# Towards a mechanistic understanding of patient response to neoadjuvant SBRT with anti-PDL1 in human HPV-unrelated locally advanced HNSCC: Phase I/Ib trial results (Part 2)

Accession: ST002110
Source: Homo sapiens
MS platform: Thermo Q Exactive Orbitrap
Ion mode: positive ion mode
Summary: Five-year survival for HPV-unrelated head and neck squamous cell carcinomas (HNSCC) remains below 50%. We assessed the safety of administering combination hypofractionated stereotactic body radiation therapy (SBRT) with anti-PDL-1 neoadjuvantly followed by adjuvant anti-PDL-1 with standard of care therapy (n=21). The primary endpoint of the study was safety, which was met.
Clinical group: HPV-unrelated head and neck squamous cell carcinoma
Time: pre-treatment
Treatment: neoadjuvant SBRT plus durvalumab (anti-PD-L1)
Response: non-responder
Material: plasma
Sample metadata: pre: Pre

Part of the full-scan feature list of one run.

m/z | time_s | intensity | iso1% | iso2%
394.352 | 168 | 8.9e3 | 23 | -
120.025 | 168 | 5.0e3 | - | -
795.068 | 168 | 4.2e3 | - | -
112.519 | 168 | 3.6e3 | - | -
771.573 | 168 | 3.3e3 | - | -
825.559 | 168 | 3.2e3 | - | -
339.163 | 168 | 3.1e3 | - | -
816.587 | 168 | 2.6e3 | - | -
531.407 | 168 | 2.3e3 | - | -
778.535 | 168 | 2.3e3 | - | -
106.957 | 168 | 1.7e3 | - | -
480.308 | 169 | 2.5e4 | 29 | -
182.018 | 169 | 2.5e3 | - | -
790.573 | 169 | 2.2e3 | - | -
700.571 | 169 | 5.2e3 | - | -
350.326 | 169 | 5.1e3 | - | -
178.991 | 169 | 3.8e3 | - | -
503.294 | 169 | 2.4e3 | - | -
722.553 | 169 | 2.2e3 | - | -
285.334 | 169 | 1.8e3 | - | -
81.045 | 170 | 7.0e4 | - | -
140.082 | 170 | 4.1e4 | - | -
163.098 | 170 | 1.3e4 | - | -
179.093 | 170 | 1.2e4 | - | -
98.071 | 170 | 1.1e4 | - | -
110.071 | 170 | 5.0e3 | - | -
152.082 | 170 | 4.9e3 | - | -
133.033 | 170 | 2.7e3 | - | -
208.020 | 170 | 1.4e3 | - | -
269.226 | 170 | 6.5e4 | 21 | -
113.071 | 170 | 5.6e4 | - | -
84.057 | 170 | 1.5e4 | - | -
76.039 | 170 | 4.9e3 | - | -
132.531 | 171 | 2.2e4 | - | -
482.360 | 171 | 3.2e3 | - | -
544.339 | 172 | 1.9e5 | 30 | 6
520.339 | 172 | 1.3e5 | 31 | 6
566.321 | 172 | 4.0e4 | 33 | -
542.321 | 172 | 2.7e4 | 26 | -
733.557 | 172 | 1.6e4 | 66 | -
185.983 | 172 | 9.7e3 | - | -
256.263 | 172 | 8.1e3 | - | -
502.290 | 172 | 5.8e3 | - | -
772.584 | 172 | 5.3e3 | - | -
797.623 | 172 | 4.6e3 | - | -
733.613 | 172 | 2.8e3 | - | -
228.232 | 172 | 2.2e3 | - | -
793.592 | 172 | 2.1e3 | - | -
624.280 | 172 | 2.1e3 | - | -
781.615 | 172 | 1.8e3 | - | -
750.542 | 172 | 1.8e3 | - | -
698.530 | 172 | 1.5e3 | - | -
786.600 | 172 | 2.4e5 | 46 | 14
703.574 | 172 | 1.6e5 | 44 | 11
760.583 | 172 | 1.5e5 | 45 | 13
184.073 | 172 | 1.2e4 | - | -
754.535 | 172 | 7.0e3 | - | -
730.593 | 172 | 6.5e3 | - | -
744.553 | 172 | 5.2e3 | - | -
512.334 | 172 | 5.0e3 | - | -
769.592 | 172 | 4.9e3 | - | -
814.624 | 172 | 4.5e3 | - | -
815.692 | 172 | 3.1e3 | - | -
818.603 | 172 | 3.0e3 | - | -
717.590 | 172 | 2.5e3 | - | -
771.607 | 172 | 2.4e3 | - | -
582.295 | 172 | 2.3e3 | - | -
89.115 | 172 | 1.7e3 | - | -
408.248 | 172 | 1.6e3 | - | -
690.561 | 172 | 1.5e3 | - | -
219.976 | 173 | 3.5e3 | - | -
857.586 | 173 | 1.7e3 | - | -
185.007 | 173 | 1.4e3 | - | -
153.045 | 173 | 2.0e3 | - | -
140.082 | 174 | 2.3e4 | - | -
252.195 | 174 | 1.8e3 | - | -
616.176 | 174 | 1.7e3 | - | -
227.154 | 174 | 1.7e3 | - | -
282.279 | 174 | 9.2e3 | - | -
746.567 | 174 | 2.5e3 | - | -
400.764 | 174 | 2.2e3 | - | -
834.654 | 174 | 1.9e3 | - | -
106.001 | 174 | 1.7e3 | - | -
771.572 | 175 | 2.8e3 | - | -
798.092 | 175 | 2.2e3 | - | -
131.962 | 175 | 1.7e3 | - | -
179.093 | 176 | 1.5e4 | - | -
516.305 | 176 | 1.1e4 | 22 | -
820.525 | 176 | 2.9e3 | - | -
742.062 | 176 | 2.8e3 | - | -
774.540 | 176 | 2.5e3 | - | -
840.517 | 176 | 2.4e3 | - | -
133.063 | 176 | 2.0e3 | - | -
456.179 | 176 | 1.7e3 | - | -
167.999 | 176 | 1.7e3 | - | -
494.323 | 176 | 4.2e4 | 28 | -
102.074 | 176 | 1.8e4 | - | -
107.967 | 176 | 5.5e3 | - | -
112.896 | 176 | 4.7e3 | - | -
122.924 | 176 | 4.3e3 | - | -
770.603 | 176 | 3.6e3 | - | -
102.066 | 177 | 2.0e4 | - | -
210.128 | 177 | 6.0e3 | - | -
112.021 | 177 | 4.6e3 | - | -
254.247 | 177 | 3.4e3 | - | -
745.592 | 177 | 3.1e3 | - | -
799.669 | 177 | 2.9e3 | - | -
252.174 | 177 | 2.1e3 | - | -
106.957 | 177 | 2.0e3 | - | -
172.103 | 177 | 1.9e3 | - | -
182.962 | 177 | 1.7e3 | - | -
628.499 | 177 | 1.7e3 | - | -
188.979 | 177 | 1.5e3 | - | -
227.015 | 177 | 1.4e3 | - | -
285.334 | 177 | 1.3e3 | - | -
796.525 | 177 | 9.1e3 | - | -
438.298 | 177 | 6.0e3 | - | -
741.529 | 177 | 3.0e3 | - | -
121.023 | 177 | 2.1e3 | - | -
354.336 | 178 | 3.9e3 | - | -
209.154 | 178 | 2.4e3 | - | -
89.115 | 178 | 1.5e3 | - | -
261.131 | 178 | 1.4e3 | - | -
438.379 | 178 | 1.4e3 | - | -
226.180 | 178 | 7.0e3 | - | -
416.316 | 178 | 3.9e3 | - | -
867.543 | 178 | 2.4e3 | - | -
521.419 | 179 | 1.3e4 | - | -
561.412 | 179 | 7.7e3 | - | -
508.376 | 179 | 2.9e3 | - | -
452.394 | 180 | 5.3e3 | - | -
781.053 | 180 | 2.8e3 | - | -
199.015 | 180 | 1.6e3 | - | -
701.558 | 180 | 1.7e4 | - | -
408.368 | 180 | 6.3e3 | - | -
570.355 | 180 | 6.2e3 | 31 | -
763.594 | 180 | 5.1e3 | - | -
753.558 | 180 | 4.9e3 | - | -
797.528 | 180 | 4.2e3 | - | -
820.525 | 180 | 4.0e3 | - | -
218.978 | 180 | 2.7e3 | - | -
707.540 | 180 | 2.6e3 | - | -
862.509 | 180 | 2.5e3 | - | -
413.323 | 180 | 2.5e3 | - | -
375.214 | 180 | 2.4e3 | - | -
829.554 | 180 | 2.1e3 | - | -
93.057 | 180 | 2.1e3 | - | -
790.614 | 180 | 1.9e3 | - | -
790.571 | 180 | 1.9e3 | - | -
215.089 | 180 | 1.8e3 | - | -
256.263 | 180 | 1.6e3 | - | -
213.142 | 180 | 1.6e3 | - | -
781.616 | 180 | 1.6e3 | - | -
105.953 | 181 | 5.4e4 | - | -
136.087 | 181 | 2.4e4 | - | -
149.082 | 181 | 1.1e4 | - | -
216.981 | 181 | 6.9e3 | - | -
154.097 | 181 | 6.8e3 | - | -
79.990 | 181 | 6.3e3 | - | -
840.523 | 181 | 4.5e3 | - | -
115.087 | 181 | 4.2e3 | - | -
369.297 | 181 | 4.0e3 | - | -
98.961 | 181 | 2.3e3 | - | -
798.596 | 181 | 2.1e3 | - | -
836.668 | 181 | 1.9e3 | - | -
380.256 | 181 | 1.8e3 | - | -
783.632 | 181 | 1.8e3 | - | -
457.349 | 181 | 4.8e3 | - | -
122.924 | 181 | 4.7e3 | - | -
756.078 | 181 | 3.7e3 | - | -
107.070 | 181 | 3.3e3 | - | -
155.154 | 181 | 3.1e3 | - | -
799.543 | 181 | 2.9e3 | - | -
132.102 | 181 | 2.4e3 | - | -
112.519 | 181 | 2.3e3 | - | -
742.535 | 181 | 2.2e3 | - | -
178.159 | 181 | 2.1e3 | - | -
230.139 | 181 | 2.0e3 | - | -
184.112 | 181 | 2.0e3 | - | -
244.190 | 182 | 6.4e3 | - | -
84.081 | 182 | 2.1e5 | 5 | -
81.045 | 182 | 1.9e5 | 4 | -
140.082 | 182 | 1.5e5 | 5 | -
113.071 | 182 | 1.4e5 | 5 | -
99.055 | 182 | 6.4e4 | - | -
100.063 | 182 | 6.1e4 | - | -
85.040 | 182 | 4.6e4 | - | -
95.060 | 182 | 4.5e4 | - | -
163.098 | 182 | 3.9e4 | - | -
97.076 | 182 | 3.6e4 | - | -
71.060 | 182 | 3.5e4 | - | -
98.071 | 182 | 3.5e4 | - | -
179.093 | 182 | 3.0e4 | - | -
122.071 | 182 | 2.9e4 | - | -
138.066 | 182 | 2.2e4 | - | -
124.050 | 182 | 2.1e4 | - | -
72.044 | 182 | 1.8e4 | - | -
161.082 | 182 | 1.5e4 | - | -
68.050 | 182 | 1.5e4 | - | -
469.388 | 182 | 1.3e4 | - | -
